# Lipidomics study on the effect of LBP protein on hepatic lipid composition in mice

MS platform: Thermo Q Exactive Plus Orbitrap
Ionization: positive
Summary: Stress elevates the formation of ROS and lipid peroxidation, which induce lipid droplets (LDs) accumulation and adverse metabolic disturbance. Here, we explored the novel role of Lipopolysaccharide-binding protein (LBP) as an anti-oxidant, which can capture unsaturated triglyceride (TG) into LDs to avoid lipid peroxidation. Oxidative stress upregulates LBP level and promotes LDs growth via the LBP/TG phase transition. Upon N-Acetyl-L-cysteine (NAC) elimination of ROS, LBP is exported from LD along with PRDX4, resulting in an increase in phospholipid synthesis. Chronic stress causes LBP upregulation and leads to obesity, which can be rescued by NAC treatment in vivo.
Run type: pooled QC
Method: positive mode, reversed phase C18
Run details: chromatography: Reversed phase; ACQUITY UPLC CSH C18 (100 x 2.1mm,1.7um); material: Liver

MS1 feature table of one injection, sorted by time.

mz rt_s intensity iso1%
823.682 963 1.2e7 48
866.783 963 3.6e6 81
547.474 963 3.2e6 52
941.702 963 2.7e6 -
1419.008 963 1.7e6 -
521.458 963 1.3e6 -
943.705 963 1.0e6 -
274.275 963 9.8e5 -
204.678 963 3.8e6 -
204.684 963 2.9e6 -
204.929 963 2.3e6 -
204.935 963 1.8e6 -
859.753 963 1.7e6 -
1726.418 963 1.6e6 84
961.801 963 1.5e6 -
1645.434 963 1.4e6 -
1454.015 964 7.1e6 106
975.745 964 5.6e6 64
1427.998 964 3.0e6 74
878.735 964 9.1e5 -
223.686 965 8.1e6 -
918.815 965 7.9e6 80
1028.870 965 7.7e6 75
1445.027 965 6.4e6 105
1014.853 965 6.3e6 99
211.189 965 6.2e6 -
223.937 965 5.2e6 -
223.693 965 4.7e6 -
211.439 965 3.7e6 -
1040.868 965 3.3e6 -
1475.996 965 3.2e6 108
236.441 965 3.2e6 -
875.787 965 2.4e6 -
827.717 965 2.4e6 74
865.672 965 2.3e6 62
242.694 965 2.2e6 -
1721.461 965 2.0e6 128
211.182 967 1.1e7 20
949.730 967 1.1e7 67
211.433 967 6.2e6 -
